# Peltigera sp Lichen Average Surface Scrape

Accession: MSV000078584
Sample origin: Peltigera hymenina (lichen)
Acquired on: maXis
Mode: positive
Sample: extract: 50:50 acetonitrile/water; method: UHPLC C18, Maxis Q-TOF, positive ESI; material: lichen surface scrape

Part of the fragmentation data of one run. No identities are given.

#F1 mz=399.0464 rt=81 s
pk 142.026 8.2
pk 148.064 8.3
pk 174.915 10.4
pk 205.067 9.6
pk 210.014 8.2
pk 211.020 100.0
pk 212.025 9.4
pk 213.023 13.5
pk 231.974 9.9
pk 307.088 8.5
pk 338.746 8.6
pk 361.911 10.7
pk 369.714 10.0
pk 395.420 8.8

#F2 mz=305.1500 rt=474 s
pk 130.048 52.2
pk 138.964 51.1
pk 145.096 51.1
pk 147.078 50.0
pk 159.045 47.8
pk 173.103 54.4
pk 211.034 48.9
pk 233.149 56.6
pk 263.903 100.0
pk 268.908 62.2
pk 272.901 53.3
pk 281.908 58.9
pk 281.998 62.2
pk 286.926 48.9

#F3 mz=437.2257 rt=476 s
pk 144.045 83.6
pk 180.871 78.7
pk 238.104 85.3
pk 252.011 80.4
pk 257.961 82.0
pk 332.784 100.0
pk 334.390 78.7
pk 335.148 95.1
pk 344.851 91.8
pk 373.086 83.6
pk 390.890 82.0
pk 393.811 82.0
pk 396.870 78.7
pk 429.426 85.3

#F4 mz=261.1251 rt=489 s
pk 107.083 36.4
pk 135.078 41.8
pk 146.044 37.3
pk 157.855 35.5
pk 171.056 31.8
pk 184.984 31.8
pk 194.983 51.8
pk 218.915 34.5
pk 221.891 40.0
pk 227.875 39.1
pk 244.127 56.4
pk 244.883 40.9
pk 259.115 42.7
pk 259.153 100.0

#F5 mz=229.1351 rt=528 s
pk 101.932 41.1
pk 128.958 33.3
pk 130.967 33.3
pk 145.931 65.2
pk 163.940 100.0
pk 181.946 72.3
pk 183.066 33.3
pk 186.958 62.4
pk 187.972 34.0
pk 192.068 36.2
pk 204.958 36.2
pk 205.973 33.3
pk 208.995 34.8
pk 209.081 35.5

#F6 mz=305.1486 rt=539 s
pk 146.039 46.6
pk 146.083 56.3
pk 158.952 45.6
pk 158.978 46.6
pk 172.862 50.5
pk 180.906 44.7
pk 184.798 67.0
pk 211.926 47.6
pk 219.172 48.5
pk 227.176 50.5
pk 235.062 100.0
pk 244.955 51.4
pk 256.712 45.6
pk 291.081 46.6

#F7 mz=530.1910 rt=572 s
pk 131.044 32.9
pk 131.069 31.7
pk 140.071 31.0
pk 159.050 36.7
pk 192.040 34.8
pk 207.065 100.0
pk 221.082 37.2
pk 235.060 59.0
pk 279.237 29.8
pk 363.032 32.3
pk 418.427 34.2
pk 434.850 30.4
pk 471.155 31.0
pk 474.067 32.9

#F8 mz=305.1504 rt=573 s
pk 118.865 79.3
pk 158.070 82.8
pk 172.859 67.2
pk 226.978 75.9
pk 236.102 100.0
pk 237.889 84.5
pk 238.881 74.1
pk 239.987 69.0
pk 245.887 75.9
pk 247.009 84.5
pk 262.987 79.3
pk 273.042 91.4
pk 280.863 77.6
pk 281.924 77.6

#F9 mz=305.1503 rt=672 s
pk 128.088 67.2
pk 140.817 82.0
pk 158.103 77.0
pk 165.969 68.9
pk 176.923 72.1
pk 199.169 75.4
pk 207.845 70.5
pk 226.040 82.0
pk 234.963 72.1
pk 258.859 93.5
pk 263.898 100.0
pk 275.095 91.8
pk 295.909 78.7
pk 303.031 68.9

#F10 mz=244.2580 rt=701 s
pk 87.055 21.3
pk 90.883 24.9
pk 111.999 23.6
pk 122.065 18.7
pk 137.962 21.8
pk 176.969 19.6
pk 177.968 21.3
pk 221.915 22.2
pk 226.148 20.9
pk 226.255 21.3
pk 228.766 21.3
pk 230.222 19.6
pk 239.072 20.4
pk 242.283 100.0

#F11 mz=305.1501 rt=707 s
pk 99.942 43.7
pk 101.045 48.7
pk 122.079 62.2
pk 172.799 42.0
pk 181.107 47.9
pk 208.876 41.2
pk 233.036 42.8
pk 236.252 43.7
pk 237.036 54.6
pk 238.915 45.4
pk 256.259 100.0
pk 257.267 50.4
pk 263.901 56.3
pk 283.102 46.2

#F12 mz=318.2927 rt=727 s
pk 103.022 8.5
pk 129.051 7.4
pk 166.991 7.7
pk 256.259 9.7
pk 265.277 7.1
pk 277.146 7.9
pk 279.909 7.3
pk 282.278 15.9
pk 293.930 7.6
pk 300.286 41.0
pk 315.180 8.5
pk 316.216 8.2
pk 316.319 100.0
pk 318.297 89.1

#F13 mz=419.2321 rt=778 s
pk 170.063 64.6
pk 184.043 72.3
pk 211.091 70.8
pk 232.164 70.8
pk 243.120 89.2
pk 263.226 78.5
pk 265.031 66.1
pk 322.262 100.0
pk 324.151 66.1
pk 357.844 73.9
pk 380.954 73.9
pk 389.851 70.8
pk 392.851 80.0
pk 416.991 86.1

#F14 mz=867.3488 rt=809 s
pk 228.148 3.9
pk 294.223 3.5
pk 296.936 3.7
pk 330.756 4.2
pk 355.401 4.4
pk 437.193 6.5
pk 440.274 4.4
pk 453.166 100.0
pk 454.169 37.0
pk 455.176 17.1
pk 456.174 8.8
pk 457.193 4.5
pk 477.792 3.8
pk 732.150 3.7

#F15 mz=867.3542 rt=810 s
pk 158.198 3.0
pk 184.068 3.9
pk 322.726 3.3
pk 405.135 3.3
pk 439.310 3.5
pk 453.165 100.0
pk 453.225 5.3
pk 453.313 3.2
pk 453.375 3.1
pk 454.168 35.3
pk 455.168 18.1
pk 456.165 3.9
pk 470.965 2.8
pk 754.693 2.9

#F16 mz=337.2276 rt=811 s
pk 111.123 26.2
pk 118.865 23.6
pk 122.061 22.3
pk 152.073 21.5
pk 153.053 21.9
pk 227.080 28.8
pk 239.163 100.0
pk 240.155 30.0
pk 245.092 22.3
pk 257.165 20.2
pk 282.145 20.2
pk 301.133 20.2
pk 317.212 24.0
pk 335.219 39.9

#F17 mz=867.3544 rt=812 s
pk 125.946 3.1
pk 245.061 3.0
pk 267.113 2.8
pk 299.932 2.8
pk 314.933 3.4
pk 326.194 3.6
pk 437.206 3.2
pk 452.343 2.9
pk 452.847 3.3
pk 453.168 100.0
pk 454.172 44.6
pk 455.169 23.5
pk 458.740 2.8
pk 830.899 3.0

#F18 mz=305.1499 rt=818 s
pk 106.062 3.3
pk 122.035 5.0
pk 123.042 5.3
pk 142.047 3.8
pk 150.055 4.0
pk 151.104 3.4
pk 152.068 5.6
pk 187.003 3.5
pk 195.019 3.9
pk 200.803 3.3
pk 208.092 3.5
pk 219.086 4.0
pk 265.919 3.9
pk 303.133 100.0

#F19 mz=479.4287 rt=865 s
pk 183.029 8.0
pk 184.062 8.9
pk 226.145 8.7
pk 231.137 8.5
pk 324.172 8.2
pk 367.841 9.2
pk 389.795 10.7
pk 422.368 11.9
pk 442.390 9.0
pk 461.426 24.4
pk 461.496 8.7
pk 463.410 8.3
pk 477.438 20.6
pk 479.436 100.0

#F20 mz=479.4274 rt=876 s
pk 279.230 42.8
pk 321.328 50.0
pk 322.337 43.6
pk 328.393 46.0
pk 336.844 42.8
pk 383.175 44.4
pk 421.357 88.8
pk 434.228 43.6
pk 439.315 49.2
pk 461.431 88.8
pk 462.428 92.8
pk 464.680 46.8
pk 476.280 100.0
pk 477.277 78.3

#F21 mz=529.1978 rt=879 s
pk 117.072 18.2
pk 122.067 17.0
pk 133.087 13.3
pk 238.122 43.9
pk 239.130 12.6
pk 260.106 18.4
pk 292.094 100.0
pk 293.098 14.6
pk 300.928 12.6
pk 315.166 13.6
pk 482.065 11.9
pk 495.357 13.3
pk 512.811 13.3
pk 526.427 15.3

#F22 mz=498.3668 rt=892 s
pk 103.036 7.5
pk 131.081 7.5
pk 162.104 7.5
pk 184.073 26.1
pk 236.149 100.0
pk 237.155 8.9
pk 337.274 9.0
pk 375.157 7.2
pk 411.252 8.2
pk 453.194 7.2
pk 478.327 8.6
pk 480.367 20.4
pk 481.386 15.1
pk 496.339 38.7

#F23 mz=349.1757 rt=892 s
pk 134.949 95.7
pk 199.000 93.6
pk 276.312 74.5
pk 289.153 78.7
pk 290.158 80.8
pk 325.712 93.6
pk 333.277 85.1
pk 335.290 100.0
pk 347.255 78.7

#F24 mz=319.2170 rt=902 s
pk 135.921 32.9
pk 146.109 34.2
pk 161.132 33.5
pk 196.902 35.6
pk 205.116 35.6
pk 217.105 36.9
pk 226.133 32.9
pk 244.276 35.6
pk 278.795 36.2
pk 291.236 35.6
pk 301.211 100.0
pk 317.189 34.9
pk 317.215 67.8
pk 317.690 35.6

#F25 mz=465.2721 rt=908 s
pk 253.219 65.8
pk 257.181 60.8
pk 295.060 82.3
pk 295.809 53.2
pk 377.052 62.0
pk 383.807 57.0
pk 407.360 100.0
pk 407.482 54.4
pk 424.157 54.4
pk 426.930 58.2
pk 443.182 57.0
pk 452.342 57.0
pk 460.848 70.9
pk 463.289 58.2

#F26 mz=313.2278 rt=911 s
pk 95.101 42.6
pk 107.077 38.0
pk 110.111 47.3
pk 139.079 43.4
pk 151.039 100.0
pk 171.014 73.6
pk 172.161 34.9
pk 208.989 43.4
pk 226.977 38.8
pk 246.993 39.6
pk 247.284 35.7
pk 251.098 38.0
pk 283.168 46.5
pk 284.298 39.6

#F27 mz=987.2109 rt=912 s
pk 62.066 6.8
pk 137.852 6.9
pk 151.038 16.8
pk 172.849 9.4
pk 173.020 100.0
pk 174.021 23.4
pk 189.165 6.8
pk 312.345 11.1
pk 323.049 20.3
pk 430.019 7.7
pk 502.791 8.0
pk 505.108 84.0
pk 506.114 42.4
pk 507.115 15.7

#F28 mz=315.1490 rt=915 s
pk 139.144 8.6
pk 165.054 9.1
pk 171.006 7.5
pk 172.004 8.6
pk 178.044 7.5
pk 179.068 7.2
pk 185.084 7.5
pk 189.014 6.7
pk 189.845 9.8
pk 220.901 8.8
pk 224.045 7.0
pk 259.830 6.8
pk 297.245 10.2
pk 313.235 100.0

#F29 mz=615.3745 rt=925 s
pk 102.070 83.4
pk 173.079 100.0
pk 319.195 68.2
pk 341.277 63.6
pk 345.256 66.7
pk 412.882 66.7
pk 481.251 66.7
pk 500.436 86.4
pk 515.377 69.7
pk 568.445 66.7
pk 571.348 65.2
pk 579.378 80.3
pk 612.334 66.7
pk 613.367 66.7

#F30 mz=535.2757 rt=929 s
pk 109.072 9.3
pk 173.076 11.1
pk 190.054 10.4
pk 198.136 9.1
pk 205.048 11.1
pk 206.050 10.8
pk 297.101 11.3
pk 337.209 9.5
pk 395.190 12.8
pk 395.285 10.6
pk 467.297 100.0
pk 468.306 39.9
pk 490.311 11.3
pk 519.462 9.5
